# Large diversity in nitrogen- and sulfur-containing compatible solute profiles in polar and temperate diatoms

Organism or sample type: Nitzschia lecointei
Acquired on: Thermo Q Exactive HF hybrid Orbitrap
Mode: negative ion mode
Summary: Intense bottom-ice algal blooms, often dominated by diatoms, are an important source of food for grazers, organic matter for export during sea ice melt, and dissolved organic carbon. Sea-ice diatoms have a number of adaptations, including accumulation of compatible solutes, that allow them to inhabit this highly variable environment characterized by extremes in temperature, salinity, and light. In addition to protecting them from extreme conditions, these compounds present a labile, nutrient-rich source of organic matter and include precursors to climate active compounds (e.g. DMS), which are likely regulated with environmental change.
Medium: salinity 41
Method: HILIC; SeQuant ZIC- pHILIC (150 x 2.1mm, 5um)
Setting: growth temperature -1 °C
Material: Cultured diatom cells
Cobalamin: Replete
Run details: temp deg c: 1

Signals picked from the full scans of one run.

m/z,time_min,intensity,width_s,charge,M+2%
79.956,8.98,1.4e6,13,-,-
152.995,9.04,7.7e5,19,-,-
61.987,9.06,1.9e6,15,-,-
136.990,9.06,9.2e5,12,-,-
94.924,9.15,8.0e5,73,-,-
128.891,9.15,8.0e5,17,-,-
130.888,9.36,1.8e6,17,1,37
72.942,9.36,1.4e6,29,-,-
92.927,9.36,1.1e6,43,-,-
128.891,9.38,1.6e6,17,1,-
94.924,9.38,8.6e5,20,-,-
168.016,9.39,1.3e6,21,-,-
70.945,9.41,1.6e6,40,-,-
154.017,9.44,1.4e8,17,1,1
167.013,9.44,4.0e7,22,-,-
169.008,9.44,1.7e6,21,1,-
79.956,9.44,1.2e6,6,-,-
155.017,9.44,1.0e6,15,-,-
61.987,9.47,2.4e6,20,-,-
114.055,9.53,6.5e6,18,1,-
98.966,9.53,2.5e6,86,-,-
96.969,9.56,6.1e6,83,-,-
322.039,9.57,2.6e6,16,-,-
85.028,9.59,8.3e5,18,-,-
309.044,9.63,3.3e6,16,-,-
163.024,9.63,1.3e6,18,-,-
165.040,9.63,1.2e6,17,1,-
135.029,9.65,5.3e7,14,1,1
129.018,9.65,9.0e6,17,1,-
191.019,9.65,4.3e6,18,1,-
75.008,9.65,1.0e6,16,-,-
61.000,9.69,7.7e5,14,-,-
107.035,9.71,1.0e6,9,-,-
60.983,9.75,1.0e6,18,-,-
60.983,9.77,1.1e6,7,-,-
60.967,9.82,1.3e6,8,-,-
212.075,9.85,4.6e7,713,1,-
60.983,9.85,8.9e5,16,-,-
245.043,9.91,5.9e7,15,1,-
491.094,9.91,7.1e6,8,1,4
214.071,9.91,2.1e6,713,-,-
61.001,9.92,8.9e5,5,-,-
61.000,9.95,1.1e6,32,-,-
247.048,9.95,9.9e5,15,-,-
115.003,10.00,1.2e6,20,-,-
109.040,10.07,1.7e6,4,-,-
83.024,10.07,1.6e6,4,-,-
60.967,10.13,1.2e6,6,-,-
61.017,10.15,8.3e5,6,-,-
128.032,10.16,1.3e6,13,-,-
195.051,10.20,1.3e7,14,1,1
71.013,10.23,6.8e6,12,1,-
463.114,10.23,1.3e6,9,1,18
597.155,10.23,1.2e6,8,1,17
60.983,10.23,1.1e6,12,-,-
165.040,10.25,3.6e6,12,1,-
286.189,10.25,1.4e6,17,-,-
195.033,10.25,1.2e6,8,1,-
118.050,10.28,5.1e6,12,1,-
71.013,10.41,2.4e6,5,-,-
60.967,10.41,1.0e6,11,-,-
325.114,10.42,2.0e6,9,1,-
253.093,10.47,2.4e7,12,1,2
507.194,10.47,9.5e5,8,1,-
121.028,10.51,2.3e6,8,-,-
155.001,10.54,3.6e7,4,-,-
61.987,10.54,6.6e6,7,-,-
289.070,10.54,4.2e6,4,1,28
154.017,10.54,4.2e6,4,-,-
245.043,10.54,2.7e6,4,-,-
96.969,10.54,2.6e6,4,-,-
80.916,10.54,1.6e6,6,-,-
241.012,10.54,1.5e6,11,1,-
98.966,10.54,1.1e6,4,-,-
165.019,10.57,6.0e6,12,-,-
175.061,10.59,5.2e6,11,1,-
234.135,10.59,4.3e6,11,1,-
135.029,10.60,1.6e6,24,-,-
60.983,10.60,1.2e6,17,-,-
61.000,10.62,1.2e6,75,-,-
316.163,10.64,1.4e6,12,1,-
60.967,10.64,1.1e6,5,-,-
155.058,10.66,4.2e6,10,-,-
154.061,10.66,1.9e6,11,1,-
94.979,10.67,1.8e7,31,-,-
76.969,10.67,2.7e6,27,-,-
95.979,10.67,9.7e5,27,-,-
61.987,10.69,3.4e6,4,-,-
106.040,10.72,8.2e6,4,-,-
172.957,10.72,3.5e6,14,-,-
107.035,10.72,2.6e6,8,-,-
109.040,10.72,2.0e6,4,-,-
154.947,10.72,1.6e6,15,-,-
132.056,10.72,1.4e6,8,-,-
91.029,10.72,1.2e6,6,-,-
145.051,10.72,1.1e6,5,-,-
304.145,10.72,9.9e5,14,-,-
155.001,10.75,4.4e7,4,-,-
154.017,10.75,6.0e6,4,-,-
61.987,10.75,4.8e6,9,-,-
80.916,10.75,1.4e6,4,-,-
78.918,10.75,1.1e6,5,-,-
208.934,10.75,7.7e5,10,-,-
61.001,10.78,9.4e5,4,-,-
131.045,10.81,4.2e6,15,1,-
60.967,10.84,9.8e5,6,-,-
60.983,10.88,1.1e6,7,-,-
61.001,10.88,7.9e5,9,-,-
106.040,10.90,9.5e6,4,1,-
61.987,10.90,3.4e6,5,-,-
107.035,10.90,3.0e6,4,-,-
109.040,10.90,2.3e6,4,-,-
132.056,10.90,1.8e6,4,-,-
145.051,10.90,1.3e6,6,-,-
88.039,10.90,1.2e6,14,-,-
121.051,10.90,8.8e5,4,-,-
163.062,10.90,8.7e5,5,-,-
65.013,10.90,8.7e5,6,-,-
148.051,10.90,8.4e5,4,-,-
92.024,10.90,8.2e5,5,-,-
241.012,10.95,1.1e6,12,-,-
319.027,10.95,1.0e6,14,-,-
60.983,10.96,1.2e6,13,-,-
127.050,10.98,2.4e6,15,1,-
145.061,10.99,2.6e7,15,1,-
188.056,10.99,3.0e6,12,1,-
313.113,10.99,8.6e5,15,-,-
118.050,10.99,7.9e5,15,-,-
60.967,11.08,1.1e6,4,-,-
61.987,11.14,3.1e6,7,-,-
60.983,11.19,1.1e6,9,-,-
60.967,11.22,1.3e6,9,-,-
104.034,11.23,7.5e5,9,-,-
351.041,11.31,1.5e6,21,1,-
346.056,11.31,1.3e6,22,1,-
65.013,11.34,1.1e6,5,-,-
106.040,11.36,7.7e6,4,1,-
107.035,11.36,2.1e6,4,-,-
83.024,11.36,1.6e6,6,-,-
132.056,11.36,1.3e6,5,-,-
91.029,11.36,1.1e6,4,-,-
60.983,11.36,1.1e6,18,-,-
145.051,11.36,7.7e5,6,-,-
317.055,11.37,1.5e7,9,1,4
146.045,11.45,5.6e7,15,1,-
128.034,11.45,8.2e6,15,1,-
102.055,11.45,7.6e6,14,1,-
145.051,11.48,8.4e5,4,-,-
60.983,11.49,1.2e6,10,-,-
403.149,11.51,1.7e6,10,1,-
329.031,11.52,1.1e6,14,1,-
171.006,11.54,1.6e7,13,1,1
318.096,11.54,1.1e7,13,1,3
197.022,11.54,4.6e6,12,1,-
226.049,11.54,7.9e5,13,-,-
256.096,11.55,4.7e6,13,1,-
78.958,11.55,1.5e6,12,-,-
214.048,11.61,4.2e6,12,-,-
88.039,11.61,1.7e6,4,-,-
83.024,11.67,1.2e6,4,-,-
61.001,11.68,9.7e5,4,-,-
132.029,11.71,2.1e7,17,1,-
88.039,11.71,2.4e6,13,-,-
145.013,11.78,6.5e6,11,1,-
101.023,11.78,2.4e6,11,1,-
61.001,11.78,1.2e6,33,-,-
121.043,11.81,8.3e6,10,1,-
171.015,11.81,1.4e6,13,-,-
167.997,11.81,1.3e6,12,-,-
147.029,11.81,1.1e6,17,-,-
117.018,11.82,2.6e6,11,-,-
60.983,11.82,1.3e6,18,-,-
65.013,11.85,1.5e6,4,-,-
242.080,11.88,7.7e6,12,1,-
60.983,12.07,1.1e6,21,-,-
60.967,12.09,8.4e5,23,-,-
165.019,12.14,2.2e6,11,1,-
60.008,12.14,1.9e6,680,-,-
60.983,12.14,1.3e6,18,-,-
323.029,12.19,8.7e5,16,1,-
193.071,12.20,9.3e6,13,1,2
61.987,12.20,3.2e6,31,-,-
175.061,12.20,1.0e6,12,1,-
61.000,12.28,1.2e6,40,-,-
61.001,12.34,1.0e6,5,-,-
60.983,12.36,1.0e6,12,-,-
106.040,12.39,7.9e6,8,1,-
107.035,12.39,2.4e6,7,-,-
109.040,12.39,2.0e6,7,-,-
132.056,12.39,1.2e6,10,-,-
91.029,12.39,1.2e6,7,-,-
145.051,12.41,1.0e6,8,-,-
133.013,12.44,3.8e6,16,-,-
83.024,12.44,2.2e6,7,-,-
65.013,12.44,9.5e5,8,-,-
68.013,12.44,8.3e5,7,-,-
92.024,12.44,7.8e5,8,-,-
61.001,12.54,1.2e6,11,-,-
83.024,12.58,2.2e6,4,-,-
91.029,12.58,1.3e6,5,-,-
65.013,12.58,1.1e6,5,-,-
60.983,12.63,1.2e6,9,-,-
61.001,12.63,8.7e5,5,-,-
333.060,12.65,1.3e6,10,-,-
60.982,12.68,9.6e5,6,-,-
116.928,12.70,7.4e5,18,-,-
61.987,12.71,2.8e6,45,-,-
74.993,12.73,8.0e5,101,-,-
106.040,12.82,1.0e7,5,1,-
107.035,12.82,3.1e6,6,-,-
109.040,12.82,2.4e6,7,-,-
83.024,12.82,2.4e6,7,-,-
91.029,12.82,1.7e6,4,-,-
132.056,12.82,1.7e6,6,-,-
145.051,12.82,1.5e6,4,-,-
148.051,12.82,8.4e5,4,-,-
134.035,12.82,7.7e5,4,-,-
65.013,12.82,7.6e5,11,-,-
90.970,12.84,7.8e5,107,-,-
171.991,12.86,1.3e6,11,-,-
478.142,12.89,1.4e6,11,1,-
60.983,12.89,1.2e6,9,-,-
415.146,12.90,1.5e7,11,1,4
61.001,12.90,9.0e5,4,-,-
302.147,13.01,9.0e5,13,1,-
61.000,13.05,1.3e6,37,-,-
513.114,13.08,1.4e6,9,-,-
60.983,13.08,1.3e6,12,-,-
194.927,13.08,1.3e6,7,-,-
61.001,13.11,1.1e6,6,-,-
273.157,13.13,7.9e5,13,1,-
65.013,13.13,7.5e5,3,-,-
60.983,13.17,1.2e6,6,-,-
301.163,13.20,5.6e7,13,1,1
603.334,13.20,1.1e6,11,-,-
259.142,13.20,9.4e5,13,-,-
95.983,13.27,6.4e6,10,-,-
140.977,13.29,9.9e6,10,-,-
399.131,13.37,3.5e6,18,1,-
106.040,13.40,6.8e6,9,-,-
497.099,13.40,2.6e6,6,1,-
109.040,13.40,2.0e6,4,-,-
595.066,13.40,1.9e6,8,1,-
83.024,13.40,1.6e6,5,-,-
91.029,13.40,1.2e6,4,-,-
65.013,13.40,9.3e5,3,-,-
96.713,13.42,8.4e5,5,-,-
61.001,13.43,1.3e6,21,-,-
96.870,13.48,8.4e5,13,-,-
97.958,13.49,1.4e7,16,-,-
79.956,13.49,8.6e6,15,-,-
195.927,13.49,4.7e6,14,-,-
97.963,13.49,2.9e6,16,-,-
176.997,13.49,1.4e6,12,-,-
96.959,13.51,1.8e9,16,1,4
194.927,13.51,2.8e8,15,1,9
314.865,13.51,4.8e6,14,1,27
216.909,13.51,3.7e6,21,-,-
174.937,13.51,1.2e6,18,-,-
292.895,13.52,2.1e6,9,-,-
96.713,13.52,1.7e6,9,-,-
97.206,13.52,1.7e6,9,-,-
330.842,13.52,1.5e6,15,-,-
176.916,13.54,3.0e6,15,-,-
128.034,13.56,1.1e6,24,-,-
60.983,13.57,1.3e6,22,-,-
60.967,13.59,1.2e6,23,-,-
60.992,13.65,6.8e8,714,-,-
216.897,13.65,9.6e5,23,-,-
118.941,13.70,1.3e6,16,-,-
136.939,13.70,1.1e6,16,-,-
61.996,13.70,1.0e6,712,-,-
61.017,13.71,1.0e6,6,-,-
61.995,13.76,1.0e7,713,-,-
109.040,13.79,1.3e6,7,-,-
61.001,13.79,1.3e6,22,-,-
60.983,13.89,1.2e6,24,-,-
106.040,13.92,7.9e6,4,1,-
107.035,13.92,2.7e6,4,-,-
109.040,13.92,2.1e6,4,-,-
83.024,13.92,2.1e6,4,-,-
145.051,13.92,1.1e6,4,-,-
65.013,13.92,1.0e6,4,-,-
88.987,13.93,3.3e6,20,-,-
111.008,13.93,1.0e6,14,-,-
165.040,13.93,8.6e5,34,-,-
191.019,13.97,1.0e7,14,1,2
60.983,14.06,1.2e6,14,-,-
194.927,14.09,2.0e7,6,-,-
196.923,14.09,1.7e6,8,-,-
61.000,14.10,1.1e6,23,-,-
60.983,14.12,1.1e6,17,-,-
60.967,14.14,1.3e6,4,-,-
94.980,14.21,2.6e6,97,-,-
61.004,14.29,7.7e5,4,-,-
194.927,14.31,1.7e7,4,-,-
98.955,14.31,3.5e6,4,-,-
107.035,14.35,3.0e6,10,-,-
60.967,14.35,9.6e5,5,-,-
130.040,14.35,9.5e5,7,-,-
120.056,14.35,7.8e5,8,-,-
60.983,14.37,1.1e6,11,-,-
148.051,14.39,8.3e5,8,-,-
106.040,14.40,9.0e6,11,1,-
145.051,14.40,1.3e6,10,-,-
61.000,14.40,1.1e6,21,-,-
131.035,14.40,8.9e5,7,-,-
105.045,14.40,8.0e5,13,-,-
157.051,14.40,7.8e5,11,-,-
163.062,14.40,7.5e5,4,-,-
194.927,14.48,1.3e6,6,-,-
116.928,14.51,1.1e6,68,-,-
90.970,14.51,8.1e5,56,-,-
61.001,14.53,1.2e6,7,-,-
65.013,14.61,9.3e5,9,-,-
60.983,14.72,1.0e6,6,-,-
61.017,14.85,8.3e5,11,-,-
61.987,14.95,2.3e6,99,-,-
60.983,14.96,1.2e6,14,-,-
60.967,14.96,8.5e5,13,-,-
61.001,15.01,8.8e5,7,-,-
60.984,15.07,1.1e6,19,-,-
109.040,15.11,1.4e6,7,-,-
61.000,15.11,1.3e6,27,-,-
80.964,15.11,7.7e5,400,-,-
60.983,15.28,1.1e6,18,-,-
94.980,15.40,2.2e6,29,-,-
209.009,15.45,1.3e6,12,-,-
61.001,15.48,1.2e6,26,-,-
60.983,15.53,1.0e6,5,-,-
61.000,15.57,1.3e6,42,-,-
60.982,15.57,9.2e5,5,-,-
107.035,15.61,2.8e6,4,-,-
83.024,15.61,2.8e6,4,-,-
91.029,15.61,1.6e6,10,-,-
145.051,15.61,1.3e6,10,-,-
60.983,15.65,1.1e6,25,-,-
65.013,15.67,1.6e6,10,-,-
92.024,15.67,9.3e5,6,-,-
94.979,15.68,1.7e6,4,-,-
148.051,15.68,8.1e5,12,-,-
60.967,15.76,1.2e6,4,-,-
107.035,15.83,2.9e6,8,-,-
68.013,15.83,8.8e5,13,-,-
82.029,15.83,8.5e5,12,-,-
65.013,15.86,1.2e6,10,-,-
92.024,15.86,9.0e5,10,-,-
106.040,15.94,9.6e6,18,-,-
107.035,15.94,3.4e6,6,-,-
109.040,15.94,2.4e6,18,-,-
132.056,15.94,2.0e6,10,-,-
145.051,15.94,1.2e6,10,-,-
131.035,15.94,9.2e5,7,-,-
120.056,15.94,8.2e5,9,-,-
121.051,15.94,7.9e5,24,-,-
118.040,15.94,7.9e5,6,-,-
148.051,15.94,7.8e5,18,-,-
105.045,15.94,7.7e5,18,-,-
94.980,16.00,2.1e6,23,-,-
60.983,16.16,1.2e6,11,-,-
96.959,16.17,3.5e6,16,-,-
83.024,16.17,1.8e6,5,-,-
106.040,16.19,8.7e6,10,1,1
105.045,16.19,8.0e5,5,-,-
130.040,16.19,7.9e5,9,-,-
118.040,16.19,7.4e5,4,-,-
61.001,16.20,1.3e6,23,-,-
94.980,16.22,1.8e6,9,-,-
107.035,16.25,2.5e6,9,1,-
132.056,16.25,1.7e6,16,-,-
131.035,16.25,7.7e5,9,-,-
60.983,16.30,1.2e6,19,-,-
60.967,16.30,9.1e5,9,-,-
96.959,16.33,3.0e6,19,-,-
109.040,16.46,1.8e6,7,-,-
91.029,16.46,1.1e6,5,-,-
94.980,16.52,1.8e6,14,-,-
60.983,16.52,1.3e6,26,-,-
61.002,16.52,8.0e5,6,-,-
65.013,16.57,1.6e6,4,-,-
136.051,16.57,7.5e5,10,-,-
107.036,16.60,1.3e6,6,-,-
96.959,16.63,2.5e6,21,-,-
60.983,16.68,1.2e6,11,-,-
62.996,16.72,7.5e6,714,-,-
94.980,16.72,1.7e6,12,-,-
120.056,16.74,8.8e5,5,-,-
131.035,16.74,8.0e5,6,-,-
61.017,16.77,1.2e6,5,-,-
60.967,16.77,1.0e6,9,-,-
94.979,16.80,1.6e6,6,-,-
107.035,16.85,2.9e6,6,-,-
145.051,16.85,1.4e6,5,-,-
148.051,16.85,9.1e5,8,-,-
131.035,16.85,8.3e5,4,-,-
105.045,16.85,8.3e5,6,-,-
134.035,16.85,7.9e5,5,-,-
94.979,16.96,1.7e6,10,-,-
60.983,16.98,1.2e6,6,-,-
107.035,17.06,2.1e6,15,-,-
